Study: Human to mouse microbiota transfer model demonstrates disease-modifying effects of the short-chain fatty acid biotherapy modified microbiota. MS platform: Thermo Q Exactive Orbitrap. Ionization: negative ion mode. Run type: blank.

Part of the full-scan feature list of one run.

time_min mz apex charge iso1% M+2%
21.03 499.7766 3.2e4 - - -
21.04 365.8428 5.3e4 - - -
21.04 468.7964 4.4e4 - - -
21.04 210.9082 3.7e4 - - -
21.06 245.9007 5.4e4 - - -
21.06 348.8559 5.3e4 - - -
21.06 552.7580 4.2e4 - - -
21.06 341.8431 4.0e4 - - -
21.08 242.8917 3.7e4 - - -
21.09 416.8155 6.4e4 - - -
21.09 262.8880 5.8e4 - - -
21.09 449.8024 4.0e4 - - -
21.09 554.7663 3.5e4 - - -
21.11 250.8797 6.4e4 - - -
21.11 580.7421 4.0e4 - - -
21.11 632.7194 3.5e4 - - -
21.11 493.7972 3.4e4 - - -
21.12 426.8128 4.9e4 - - -
21.12 320.8491 4.2e4 - - -
21.14 583.7482 4.9e4 - - -
21.19 270.8754 6.3e4 - - -
21.19 312.8604 4.7e4 - - -
21.20 398.8286 5.5e4 - - -
21.20 453.8243 5.0e4 - - -
21.22 548.7497 3.5e4 - - -
21.22 506.7645 3.4e4 - - -
21.25 353.8343 5.7e4 - - -
21.25 290.8940 4.2e4 - - -
21.27 303.8614 8.1e4 - - -
21.28 358.8291 5.7e4 - - -
21.28 456.7909 3.7e4 - - -
21.30 363.8338 5.4e4 - - -
21.32 226.8856 5.0e4 - - -
21.32 300.8532 3.4e4 - - -
21.32 590.7349 3.4e4 - - -
21.33 394.8234 5.2e4 - - -
21.33 362.8334 3.5e4 - - -
21.33 415.8154 3.3e4 - - -
21.36 510.7735 5.1e4 - - -
21.36 533.7752 5.1e4 - - -
21.36 551.7592 4.8e4 - - -
21.38 298.3863 4.8e4 - - -
21.38 418.8244 4.6e4 - - -
21.38 572.7525 4.3e4 - - -
21.40 591.7378 3.6e4 - - -
21.40 696.6958 3.3e4 - - -
21.40 354.8726 3.3e4 - - -
21.41 227.9158 1.3e5 - - -
21.41 313.8607 7.0e4 - - -
21.41 544.7683 4.4e4 - - -
21.41 367.8562 3.5e4 - - -
21.41 172.9768 3.4e4 - - -
21.43 564.7624 3.5e4 - - -
21.43 592.7424 3.4e4 - - -
21.43 664.7085 3.4e4 - - -
21.44 518.7693 3.4e4 - - -
21.46 202.9186 1.3e5 - - -
21.46 396.8245 5.4e4 - - -
21.46 395.8204 4.3e4 - - -
21.46 586.7501 3.3e4 - - -
21.48 143.9156 1.3e5 - - -
21.48 286.8944 8.5e4 - - -
21.48 468.7962 3.9e4 - - -
21.48 603.7411 3.5e4 - - -
21.49 483.8006 5.2e4 - - -
21.49 477.7843 4.0e4 - - -
21.49 612.7309 3.9e4 - - -
21.49 552.7587 3.8e4 - - -
21.51 311.8658 3.7e4 - - -
21.53 339.8714 4.8e4 - - -
21.53 554.7667 4.2e4 - - -
21.53 498.7769 3.8e4 - - -
21.53 502.7860 3.8e4 - - -
21.53 336.8621 3.6e4 - - -
21.53 632.7212 3.6e4 - - -
21.54 487.7810 3.8e4 - - -
21.54 435.7980 3.6e4 - - -
21.54 694.6937 3.5e4 - - -
21.54 706.6946 3.4e4 - - -
21.54 284.8962 3.3e4 - - -
21.54 176.8952 3.3e4 - - -
21.54 460.8064 3.3e4 - - -
21.54 361.8395 3.2e4 - - -
21.56 355.8475 1.3e5 - - -
21.56 203.9290 5.5e4 - - -
21.56 142.9631 5.2e4 - - -
21.56 497.7782 4.4e4 - - -
21.56 440.8161 4.1e4 - - -
21.56 404.8075 4.0e4 - - -
21.56 558.7499 3.5e4 - - -
21.57 327.8628 1.3e5 - - -
21.57 491.7886 4.3e4 - - -
21.57 318.8777 3.5e4 - - -
21.57 269.8798 3.5e4 - - -
21.59 100.9731 3.3e4 - - -
21.59 493.7966 3.2e4 - - -
21.60 400.8407 6.1e4 - - -
21.60 295.8745 5.5e4 - - -
21.62 397.8328 7.7e4 - - -
21.62 319.8748 4.8e4 - - -
21.62 511.7831 4.4e4 - - -
21.62 614.7371 4.1e4 - - -
21.62 320.8972 3.6e4 - - -
21.62 423.8037 3.6e4 - - -
21.62 452.8112 3.5e4 - - -
21.62 624.7296 3.5e4 - - -
21.62 212.9148 3.3e4 - - -
21.64 294.8772 1.5e5 - - -
21.64 488.7803 5.1e4 - - -
21.65 293.8651 6.4e4 - - -
21.65 118.9269 5.8e4 - - -
21.65 642.7178 3.7e4 - - -
21.67 280.9061 1.7e5 - - -
21.67 196.9032 5.1e4 - - -
21.67 636.7276 4.3e4 - - -
21.67 634.7263 3.9e4 - - -
21.69 302.8656 1.5e5 - - -
21.69 272.8851 6.6e4 - - -
21.69 500.7855 5.5e4 - - -
21.69 338.8361 4.4e4 - - -
21.69 519.7701 4.2e4 - - -
21.69 544.7732 4.0e4 - - -
21.69 135.8947 3.8e4 - - -
21.70 188.9542 1.7e5 - - -
21.70 114.9339 8.0e4 - - -
21.70 256.9108 5.4e4 - - -
21.70 310.8525 4.0e4 - - -
21.70 413.8070 3.4e4 - - -
21.70 383.8535 3.4e4 - - -
21.72 347.8597 1.3e5 - - -
21.72 195.9057 1.2e5 - - -
21.72 261.8911 8.0e4 - - -
21.72 458.8030 5.9e4 - - -
21.72 317.8822 3.9e4 - - -
21.72 512.7868 3.5e4 - - -
21.72 608.7231 3.3e4 - - -
21.72 99.9257 3.2e4 - - -
21.73 136.8917 1.1e5 - - -
21.73 346.8770 1.1e5 - - -
21.73 408.8296 9.3e4 - - -
21.73 245.4042 5.8e4 - - -
21.73 182.9556 4.0e4 - - -
21.73 610.7256 3.8e4 - - -
21.73 328.3637 3.8e4 - - -
21.73 604.7406 3.8e4 - - -
21.75 116.9505 4.6e4 - - -
21.75 590.7354 3.6e4 - - -
21.75 580.7425 3.5e4 - - -
21.75 238.9485 3.3e4 - - -
21.77 449.8030 3.3e4 - - -
21.78 438.8063 6.0e4 - - -
21.78 377.8351 5.7e4 - - -
21.78 361.8390 3.4e4 - - -
21.78 90.9614 3.4e4 - - -
21.78 359.8515 3.2e4 - - -
21.80 380.8478 5.7e4 - - -
21.80 508.7749 5.1e4 - - -
21.80 439.8162 4.3e4 - - -
21.80 295.3780 3.9e4 - - -
21.80 360.8243 3.3e4 - - -
21.80 529.7681 3.3e4 - - -
21.81 427.8093 5.7e4 - - -
21.81 583.7481 4.8e4 - - -
21.83 335.8512 1.4e5 - - -
21.83 283.8846 3.4e4 - - -
21.83 328.8621 3.3e4 - - -
21.85 514.7906 4.7e4 - - -
21.85 272.8645 3.8e4 - - -
21.85 593.7426 3.8e4 - - -
21.85 415.8144 3.7e4 - - -
21.85 90.9653 3.7e4 - - -
21.86 388.8331 1.6e5 - - -
21.86 297.8859 1.3e5 - - -
21.86 284.8965 3.8e4 - - -
21.86 490.7889 3.5e4 - - -
21.86 542.7693 3.3e4 - - -
21.88 442.8251 4.3e4 - - -
21.88 489.7887 4.0e4 - - -
21.88 468.7961 3.6e4 - - -
21.88 664.7116 3.3e4 - - -
21.89 260.8806 7.0e4 - - -
21.91 444.7982 6.8e4 - - -
21.91 367.8560 3.7e4 - - -
21.91 236.9148 3.7e4 - - -
21.93 487.7802 3.6e4 - - -
21.93 448.8030 3.3e4 - - -
21.94 389.8456 3.8e4 - - -
21.94 499.7764 3.4e4 - - -
21.96 654.7135 3.6e4 - - -
21.96 462.8058 3.5e4 - - -
21.96 519.7716 3.4e4 - - -
21.98 522.7774 4.4e4 - - -
21.98 538.7538 3.2e4 - - -
21.99 476.7855 3.7e4 - - -
22.01 208.9352 5.9e4 - - -
22.01 672.6985 4.3e4 - - -
22.01 561.7574 3.6e4 - - -
22.01 498.7777 3.4e4 - - -
22.02 558.7480 3.2e4 - - -
22.06 686.7009 3.3e4 - - -
